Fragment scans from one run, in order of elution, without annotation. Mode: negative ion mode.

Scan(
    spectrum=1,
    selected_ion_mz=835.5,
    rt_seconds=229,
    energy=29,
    mz=np.array([712.4, 771.5, 772.6, 803.3, 804.4]),
    intensity=np.array([220, 1881, 598, 10000, 2335])
)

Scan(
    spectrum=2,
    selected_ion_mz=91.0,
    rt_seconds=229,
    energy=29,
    mz=np.array([58.9, 71.9, 72.9, 89.0, 90.7]),
    intensity=np.array([7, 4, 16, 30, 10000])
)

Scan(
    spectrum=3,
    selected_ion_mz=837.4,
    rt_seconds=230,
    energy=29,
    mz=np.array([712.4, 771.5, 772.5, 773.6, 803.3, 804.4, 805.3]),
    intensity=np.array([223, 1467, 782, 240, 10000, 4277, 1067])
)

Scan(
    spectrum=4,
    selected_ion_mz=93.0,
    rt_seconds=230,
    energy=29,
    mz=np.array([72.0, 92.8]),
    intensity=np.array([6, 10000])
)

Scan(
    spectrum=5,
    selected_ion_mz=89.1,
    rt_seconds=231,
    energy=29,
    mz=np.array([74.9, 88.8]),
    intensity=np.array([12, 10000])
)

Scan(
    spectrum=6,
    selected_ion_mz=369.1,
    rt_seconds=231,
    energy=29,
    mz=np.array([112.9, 118.8, 130.9, 142.9, 160.9, 178.9]),
    intensity=np.array([654, 939, 270, 845, 586, 10000])
)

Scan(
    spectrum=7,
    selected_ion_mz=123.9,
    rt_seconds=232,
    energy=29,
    mz=np.array([61.7, 79.0, 79.7, 90.8, 92.0, 92.8, 103.7, 104.7, 123.9]),
    intensity=np.array([10000, 876, 7686, 342, 337, 245, 212, 464, 3386])
)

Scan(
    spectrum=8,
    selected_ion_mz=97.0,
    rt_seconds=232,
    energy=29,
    mz=np.array([52.7, 96.7]),
    intensity=np.array([381, 10000])
)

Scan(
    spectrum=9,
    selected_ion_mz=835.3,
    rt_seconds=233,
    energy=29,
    mz=np.array([712.4, 727.4, 771.5, 772.4, 803.3, 804.4]),
    intensity=np.array([526, 457, 3596, 1113, 10000, 3018])
)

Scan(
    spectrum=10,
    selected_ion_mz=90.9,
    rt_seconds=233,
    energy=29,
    mz=np.array([60.0, 71.0, 90.8]),
    intensity=np.array([7, 10, 10000])
)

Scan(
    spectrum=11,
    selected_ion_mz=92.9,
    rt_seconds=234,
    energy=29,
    mz=np.array([59.9, 73.9, 92.8]),
    intensity=np.array([2, 17, 10000])
)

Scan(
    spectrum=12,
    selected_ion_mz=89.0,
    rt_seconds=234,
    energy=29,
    mz=np.array([74.9, 88.8]),
    intensity=np.array([13, 10000])
)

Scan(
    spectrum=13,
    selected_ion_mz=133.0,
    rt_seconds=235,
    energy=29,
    mz=np.array([88.8, 114.8, 132.9]),
    intensity=np.array([126, 302, 10000])
)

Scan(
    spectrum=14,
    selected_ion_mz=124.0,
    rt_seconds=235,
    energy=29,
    mz=np.array([59.7, 61.7, 79.0, 79.6, 90.7, 91.8, 104.9, 123.8]),
    intensity=np.array([221, 10000, 1894, 7948, 803, 939, 976, 4009])
)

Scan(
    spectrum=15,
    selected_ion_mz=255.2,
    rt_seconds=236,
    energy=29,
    mz=np.array([101.5, 135.0, 164.8, 169.3, 183.2, 184.9, 185.9, 193.1, 194.1, 195.1, 196.9, 207.2, 209.8, 210.8, 212.3, 222.1, 223.0, 224.1, 225.1, 227.1, 232.8, 236.2, 237.1, 238.1, 239.1, 241.0, 249.1, 255.5]),
    intensity=np.array([356, 479, 503, 355, 1116, 374, 356, 409, 481, 830, 462, 605, 512, 1338, 2178, 462, 1727, 423, 637, 1420, 427, 2766, 4441, 1738, 512, 602, 673, 10000])
)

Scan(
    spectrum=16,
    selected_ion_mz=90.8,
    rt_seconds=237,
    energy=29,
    mz=np.array([59.1, 59.9, 90.7]),
    intensity=np.array([25, 5, 10000])
)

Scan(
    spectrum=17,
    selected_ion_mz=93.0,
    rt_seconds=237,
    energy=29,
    mz=np.array([59.1, 61.9, 72.9, 74.0, 92.8]),
    intensity=np.array([2, 8, 19, 18, 10000])
)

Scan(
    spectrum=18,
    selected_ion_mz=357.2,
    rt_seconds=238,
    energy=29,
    mz=np.array([237.2, 241.0, 241.9, 339.2]),
    intensity=np.array([442, 10000, 495, 258])
)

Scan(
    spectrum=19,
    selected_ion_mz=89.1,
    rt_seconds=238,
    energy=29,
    mz=np.array([70.9, 88.8]),
    intensity=np.array([25, 10000])
)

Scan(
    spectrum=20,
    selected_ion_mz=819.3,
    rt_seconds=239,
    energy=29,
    mz=np.array([257.1, 301.1, 337.3, 517.3, 518.3, 671.6, 696.2, 697.3, 698.5, 743.4, 747.2, 756.6, 775.4, 776.4, 787.4, 788.5, 801.3]),
    intensity=np.array([429, 1301, 355, 10000, 1641, 230, 2311, 2256, 312, 309, 267, 370, 1230, 497, 2793, 1077, 258])
)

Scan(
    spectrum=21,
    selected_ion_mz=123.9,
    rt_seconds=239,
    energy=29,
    mz=np.array([60.7, 61.7, 79.0, 79.7, 90.7, 91.8, 92.8, 103.8, 104.9, 105.8, 123.8]),
    intensity=np.array([409, 10000, 1416, 6893, 906, 773, 703, 248, 2806, 523, 5737])
)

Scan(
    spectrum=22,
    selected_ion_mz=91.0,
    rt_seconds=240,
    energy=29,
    mz=np.array([72.0, 73.0, 74.9, 90.8]),
    intensity=np.array([17, 4, 12, 10000])
)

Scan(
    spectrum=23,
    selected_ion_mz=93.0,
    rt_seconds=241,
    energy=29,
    mz=np.array([71.9, 92.8]),
    intensity=np.array([5, 10000])
)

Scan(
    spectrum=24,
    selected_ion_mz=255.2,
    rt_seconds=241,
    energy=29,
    mz=np.array([96.8, 125.0, 149.7, 178.9, 188.0, 191.9, 196.8, 200.2, 209.0, 210.2, 210.9, 212.1, 213.0, 216.1, 222.9, 224.8, 226.4, 232.2, 233.8, 235.0, 236.1, 237.2, 238.3, 240.8, 241.5, 245.0, 246.9, 255.2]),
    intensity=np.array([429, 750, 346, 536, 332, 815, 316, 749, 357, 450, 4919, 677, 376, 365, 894, 955, 372, 685, 426, 289, 1450, 3342, 812, 895, 684, 441, 757, 10000])
)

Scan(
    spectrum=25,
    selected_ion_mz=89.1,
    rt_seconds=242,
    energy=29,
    mz=np.array([87.7, 88.7]),
    intensity=np.array([788, 10000])
)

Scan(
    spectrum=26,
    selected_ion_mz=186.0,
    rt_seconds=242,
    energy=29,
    mz=np.array([89.9, 90.8, 91.9, 92.8, 94.0, 115.1, 116.0, 117.0, 121.9, 122.8, 123.9, 124.8, 134.7, 135.9, 141.1, 141.9, 145.8, 146.9, 148.0, 148.9, 154.2, 155.0, 166.2, 166.9, 168.0, 168.9, 171.0, 186.2]),
    intensity=np.array([898, 2238, 3511, 1528, 650, 1257, 980, 1195, 2374, 1202, 5986, 3948, 1301, 746, 2627, 662, 1791, 4954, 3728, 1454, 730, 1442, 4807, 10000, 5312, 687, 534, 665])
)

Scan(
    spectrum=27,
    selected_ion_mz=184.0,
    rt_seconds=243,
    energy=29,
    mz=np.array([68.8, 88.8, 89.9, 90.8, 91.9, 92.8, 114.8, 116.0, 119.6, 120.8, 123.9, 132.1, 132.8, 133.8, 135.8, 139.0, 139.9, 141.0, 144.9, 145.9, 146.9, 152.7, 154.8, 164.0, 165.0, 166.1, 167.0, 170.8]),
    intensity=np.array([1665, 8076, 1348, 2350, 2330, 1429, 2441, 1547, 2280, 2483, 1429, 2161, 2522, 1511, 1113, 7808, 2920, 2729, 1792, 7778, 3506, 1561, 2438, 2598, 8442, 10000, 1138, 3013])
)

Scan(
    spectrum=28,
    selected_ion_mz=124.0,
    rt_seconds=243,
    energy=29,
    mz=np.array([59.8, 61.8, 79.6, 80.8, 90.8, 91.7, 92.8, 94.8, 103.8, 104.9, 123.8]),
    intensity=np.array([299, 10000, 8756, 339, 1035, 709, 712, 271, 1147, 2582, 5542])
)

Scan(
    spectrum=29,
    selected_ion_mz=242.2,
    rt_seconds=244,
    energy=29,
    mz=np.array([181.1, 182.1, 224.4, 225.1, 226.1]),
    intensity=np.array([6348, 726, 679, 10000, 1219])
)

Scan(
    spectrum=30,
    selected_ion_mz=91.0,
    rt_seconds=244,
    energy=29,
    mz=np.array([89.9, 90.9]),
    intensity=np.array([954, 10000])
)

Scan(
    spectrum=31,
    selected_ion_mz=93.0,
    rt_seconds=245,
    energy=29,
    mz=np.array([61.9, 72.9, 92.8]),
    intensity=np.array([8, 21, 10000])
)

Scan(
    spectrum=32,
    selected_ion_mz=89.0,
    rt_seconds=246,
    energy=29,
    mz=np.array([59.0, 75.0, 88.8]),
    intensity=np.array([16, 14, 10000])
)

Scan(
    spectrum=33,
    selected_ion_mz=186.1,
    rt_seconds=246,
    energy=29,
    mz=np.array([88.9, 89.8, 90.8, 91.8, 93.0, 112.9, 115.0, 115.9, 117.0, 121.9, 122.7, 123.8, 124.9, 134.8, 140.9, 141.8, 142.8, 145.9, 146.9, 148.0, 149.1, 153.9, 154.8, 165.8, 166.8, 168.0, 169.0, 170.8]),
    intensity=np.array([1157, 694, 1724, 1530, 2444, 498, 629, 1760, 698, 997, 952, 6377, 3079, 936, 2493, 900, 1312, 1171, 3091, 3923, 1499, 720, 828, 2141, 10000, 4910, 789, 605])
)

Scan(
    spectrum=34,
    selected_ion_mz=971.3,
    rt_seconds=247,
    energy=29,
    mz=np.array([675.6, 708.6, 757.3, 790.3, 792.6, 803.5, 857.3, 868.8, 891.9, 907.9, 927.4, 937.4, 939.5, 941.4]),
    intensity=np.array([1484, 3916, 9912, 2642, 1580, 2235, 2350, 2454, 6416, 3918, 1571, 2532, 10000, 1099])
)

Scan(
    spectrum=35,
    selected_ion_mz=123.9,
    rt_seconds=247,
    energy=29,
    mz=np.array([59.8, 61.7, 79.7, 90.9, 91.9, 92.9, 103.8, 105.0, 105.9, 123.7]),
    intensity=np.array([398, 10000, 8480, 807, 676, 862, 539, 1992, 398, 6949])
)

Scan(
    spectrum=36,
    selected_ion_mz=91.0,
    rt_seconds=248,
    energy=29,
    mz=np.array([70.9, 72.1, 73.0, 88.9, 90.7]),
    intensity=np.array([9, 13, 5, 38, 10000])
)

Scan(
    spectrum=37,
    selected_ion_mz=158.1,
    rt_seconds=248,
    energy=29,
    mz=np.array([157.0, 158.1]),
    intensity=np.array([634, 10000])
)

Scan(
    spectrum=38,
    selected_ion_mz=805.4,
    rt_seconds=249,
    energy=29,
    mz=np.array([682.3, 771.5, 773.4, 774.3]),
    intensity=np.array([363, 207, 10000, 1838])
)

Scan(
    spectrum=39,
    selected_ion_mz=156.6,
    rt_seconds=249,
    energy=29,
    mz=np.array([156.0, 157.1]),
    intensity=np.array([1948, 10000])
)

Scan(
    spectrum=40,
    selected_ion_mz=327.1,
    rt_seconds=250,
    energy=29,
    mz=np.array([155.0, 165.1, 171.1, 177.1, 183.2, 185.0, 193.1, 197.2, 209.1, 211.0, 212.0, 221.2, 227.1, 229.1, 230.1, 239.1, 247.1, 273.2, 291.2, 292.3, 309.1, 310.2]),
    intensity=np.array([276, 299, 2197, 243, 274, 360, 370, 260, 1754, 4458, 362, 1559, 314, 10000, 775, 1602, 581, 551, 5684, 517, 1910, 332])
)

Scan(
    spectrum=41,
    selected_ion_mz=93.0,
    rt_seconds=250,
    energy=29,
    mz=np.array([58.9, 60.9, 74.0, 92.7]),
    intensity=np.array([4, 23, 32, 10000])
)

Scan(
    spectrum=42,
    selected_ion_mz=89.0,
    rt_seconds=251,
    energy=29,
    mz=np.array([70.9, 77.0, 88.8]),
    intensity=np.array([17, 2, 10000])
)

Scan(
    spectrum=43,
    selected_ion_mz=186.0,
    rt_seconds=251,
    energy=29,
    mz=np.array([89.9, 90.9, 91.9, 92.9, 109.9, 115.9, 117.0, 120.6, 121.7, 123.0, 123.7, 124.9, 134.8, 135.7, 139.9, 141.0, 141.9, 145.9, 146.9, 147.9, 149.0, 153.7, 154.8, 164.9, 166.1, 167.0, 168.0, 186.1]),
    intensity=np.array([797, 1871, 1674, 1794, 504, 1495, 881, 530, 1755, 1293, 4072, 2683, 908, 517, 648, 1438, 528, 893, 4062, 3755, 735, 564, 1002, 463, 3516, 10000, 5234, 559])
)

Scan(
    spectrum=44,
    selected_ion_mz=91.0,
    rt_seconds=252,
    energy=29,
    mz=np.array([89.9, 90.9]),
    intensity=np.array([930, 10000])
)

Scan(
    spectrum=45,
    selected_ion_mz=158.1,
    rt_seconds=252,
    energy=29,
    mz=np.array([157.1, 158.1]),
    intensity=np.array([1492, 10000])
)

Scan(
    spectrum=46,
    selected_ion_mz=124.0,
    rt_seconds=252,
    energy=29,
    mz=np.array([59.9, 61.7, 77.2, 79.1, 79.8, 90.7, 91.8, 92.8, 103.7, 104.8, 105.8, 123.9]),
    intensity=np.array([1025, 10000, 298, 2162, 8309, 681, 426, 500, 817, 2545, 553, 7202])
)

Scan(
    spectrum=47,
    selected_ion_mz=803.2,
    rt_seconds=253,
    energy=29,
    mz=np.array([727.3, 728.4, 759.5, 771.5, 772.4]),
    intensity=np.array([1503, 547, 642, 10000, 3064])
)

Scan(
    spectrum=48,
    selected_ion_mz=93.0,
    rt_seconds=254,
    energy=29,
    mz=np.array([73.9, 92.7]),
    intensity=np.array([17, 10000])
)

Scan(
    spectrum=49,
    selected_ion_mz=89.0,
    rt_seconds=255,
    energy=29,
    mz=np.array([70.9, 74.9, 76.0, 88.7]),
    intensity=np.array([9, 25, 2, 10000])
)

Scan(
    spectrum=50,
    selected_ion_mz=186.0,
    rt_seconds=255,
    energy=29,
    mz=np.array([89.8, 90.7, 91.8, 92.8, 103.9, 112.8, 116.0, 116.9, 121.3, 122.0, 122.8, 123.8, 124.9, 134.6, 136.7, 141.0, 141.9, 145.9, 146.9, 147.9, 148.8, 155.0, 155.8, 165.9, 167.0, 168.0, 171.0, 186.1]),
    intensity=np.array([1262, 1659, 2229, 2257, 564, 468, 1298, 1234, 468, 1004, 836, 3843, 3823, 873, 432, 2235, 634, 1136, 3997, 4036, 1216, 668, 485, 3630, 10000, 5137, 548, 534])
)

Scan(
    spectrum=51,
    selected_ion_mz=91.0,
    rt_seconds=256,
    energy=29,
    mz=np.array([60.1, 74.0, 90.7]),
    intensity=np.array([3, 2, 10000])
)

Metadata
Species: Nicotiana tabacum
Material: leaf
Method: LC-MS negative ion mode, Thermo LTQ
Strain: White Burley
Data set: M-CMV infected Nicotiana tabacum
